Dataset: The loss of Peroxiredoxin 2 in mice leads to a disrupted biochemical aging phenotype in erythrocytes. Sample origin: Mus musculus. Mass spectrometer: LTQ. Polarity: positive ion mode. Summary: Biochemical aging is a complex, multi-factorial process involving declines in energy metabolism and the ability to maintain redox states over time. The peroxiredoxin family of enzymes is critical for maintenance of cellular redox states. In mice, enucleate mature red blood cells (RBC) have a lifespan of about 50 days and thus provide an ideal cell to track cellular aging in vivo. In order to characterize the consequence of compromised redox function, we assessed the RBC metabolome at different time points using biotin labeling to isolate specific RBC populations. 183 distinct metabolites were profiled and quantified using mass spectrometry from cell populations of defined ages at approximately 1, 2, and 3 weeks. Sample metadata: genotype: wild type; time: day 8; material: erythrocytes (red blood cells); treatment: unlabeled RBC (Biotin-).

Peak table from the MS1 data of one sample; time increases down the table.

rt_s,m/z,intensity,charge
298,351.2,3.1e4,-
298,452.3,2.4e4,-
298,350.2,2.0e4,-
298,113.2,1.4e4,-
298,545.2,8.9e3,-
299,544.2,1.5e4,-
299,809.5,1.3e4,-
299,707.5,1.1e4,-
299,949.0,1.1e4,-
299,657.0,8.7e3,-
299,436.1,1.3e4,-
299,608.3,1.1e4,-
299,683.1,1.1e4,-
299,507.4,1.0e4,-
299,518.6,1.0e4,-
299,805.1,9.9e3,-
299,463.3,8.3e3,-
300,576.3,3.6e4,1
300,505.4,2.6e4,-
300,160.3,2.6e4,-
300,500.3,2.2e4,-
300,522.8,1.8e4,-
300,525.1,1.7e4,-
300,506.4,1.6e4,-
300,481.2,1.2e4,-
300,522.0,1.0e4,-
300,311.2,6.3e4,-
300,328.1,3.2e4,-
300,711.2,2.6e4,1
300,706.4,1.7e4,-
300,558.2,1.7e4,-
300,572.4,1.6e4,-
300,478.2,1.3e4,-
300,607.3,1.2e4,-
300,710.0,1.1e4,-
300,559.2,1.0e4,-
300,702.3,9.3e3,-
301,353.6,2.7e4,-
301,676.4,1.3e4,1
301,512.2,2.7e4,-
301,517.3,2.2e4,-
301,412.5,2.0e4,-
301,430.3,1.5e4,-
301,588.3,9.5e3,-
301,625.9,7.7e3,-
302,437.2,3.0e4,-
302,342.2,2.3e4,-
302,140.2,9.3e3,-
302,508.4,8.6e3,-
302,253.2,5.9e4,-
302,211.2,2.6e4,-
302,857.2,8.4e3,-
302,538.9,7.7e3,-
302,424.2,3.6e4,-
302,410.5,2.8e4,-
302,806.7,1.4e4,-
302,647.3,1.3e4,-
302,671.3,9.8e3,-
302,713.3,9.6e3,-
302,720.4,7.5e3,-
303,326.4,5.3e4,-
303,446.3,5.0e4,-
303,600.4,3.6e4,1
303,244.1,3.5e4,-
303,552.2,1.7e4,-
303,451.2,1.2e4,-
303,513.2,9.9e3,-
303,690.3,5.4e4,1
303,422.3,4.8e4,-
303,649.4,4.7e4,-
303,600.2,4.0e4,1
303,428.2,2.8e4,-
303,693.4,2.5e4,-
303,811.5,2.2e4,-
303,694.5,2.0e4,-
303,514.2,1.5e4,-
303,621.1,1.4e4,-
303,583.2,1.4e4,-
303,645.3,1.3e4,-
303,376.2,1.2e4,-
303,656.8,1.2e4,-
303,718.0,1.1e4,-
303,509.5,1.0e4,-
303,541.5,8.8e3,-
303,728.9,7.4e3,-
304,411.6,6.4e4,-
304,605.3,5.7e4,1
304,556.2,3.7e4,-
304,561.4,3.1e4,1
304,688.4,1.9e4,1
304,602.3,1.5e4,-
304,436.4,1.4e4,-
304,717.4,1.3e4,-
304,829.3,1.2e4,-
304,722.0,1.1e4,-
304,578.0,8.9e3,-
304,642.5,8.6e3,-
304,214.3,5.2e4,-
304,686.4,5.1e4,1
304,129.1,4.7e4,-
304,836.1,3.2e4,-
304,662.7,2.2e4,-
304,310.1,1.8e4,-
304,532.2,1.1e4,-
304,680.0,9.5e3,-
304,520.2,9.3e3,-
304,627.3,8.7e3,-
304,676.1,8.2e3,-
304,237.2,6.9e4,-
304,409.1,2.8e4,-
304,687.2,2.3e4,-
304,590.3,2.3e4,-
304,695.7,2.1e4,-
304,358.3,1.8e4,-
304,379.3,1.8e4,-
304,719.6,1.6e4,-
304,904.1,1.3e4,-
304,467.2,1.0e4,-
304,743.5,1.0e4,-
304,804.9,9.3e3,-
305,299.3,4.6e4,-
305,287.1,3.7e4,-
305,470.3,3.0e4,-
305,472.3,2.6e4,-
305,646.6,1.6e4,-
305,714.2,1.3e4,-
305,778.6,1.1e4,-
305,553.8,9.0e3,-
305,482.4,8.7e3,-
305,603.3,7.6e3,-
305,403.4,4.5e4,-
305,763.5,2.1e4,-
305,716.1,1.7e4,-
305,755.5,1.7e4,-
305,485.3,1.6e4,-
305,828.5,1.4e4,-
305,758.6,1.3e4,-
305,672.8,1.1e4,-
305,536.3,1.1e4,-
305,454.0,5.3e4,-
305,830.7,4.6e4,-
305,837.4,4.4e4,1
305,815.4,3.0e4,-
305,860.2,1.8e4,-
305,698.5,1.8e4,-
305,519.2,1.7e4,-
305,543.2,1.6e4,-
305,544.2,1.4e4,-
306,165.0,4.6e4,-
306,488.0,3.5e4,-
306,528.2,3.3e4,1
306,558.3,3.2e4,1
306,240.2,3.0e4,-
306,785.5,2.7e4,-
306,461.2,2.6e4,-
306,563.4,2.3e4,-
306,523.4,2.2e4,-
306,515.9,2.0e4,-
306,841.4,1.7e4,-
306,592.4,1.6e4,-
306,517.1,1.5e4,-
306,740.5,1.4e4,-
306,132.2,8.8e3,-
306,460.2,5.0e4,-
306,816.0,3.0e4,-
306,490.2,1.7e4,-
306,576.3,1.6e4,-
306,703.3,1.4e4,-
306,522.3,1.2e4,-
306,761.9,1.1e4,-
306,741.5,1.1e4,-
306,706.0,7.9e3,-
306,675.2,7.7e3,-
307,411.0,5.6e4,-
307,813.2,5.0e4,1
307,650.5,4.0e4,1
307,800.5,3.3e4,1
307,798.7,2.8e4,1
307,295.2,2.2e4,-
307,858.4,2.2e4,-
307,570.3,2.2e4,-
307,371.2,1.8e4,-
307,534.4,1.7e4,-
307,502.3,1.2e4,-
307,568.2,1.0e4,-
307,521.5,1.0e4,-
307,480.3,9.5e3,-
307,789.4,7.5e3,-
307,422.3,6.8e4,-
307,825.7,4.0e4,1
307,839.4,3.8e4,-
307,782.7,3.0e4,-
307,231.3,3.0e4,-
307,313.2,2.8e4,-
307,310.2,2.6e4,-
307,842.5,2.1e4,-
307,553.2,1.9e4,-
307,458.2,1.8e4,-
307,530.3,1.2e4,-
307,557.4,1.2e4,-
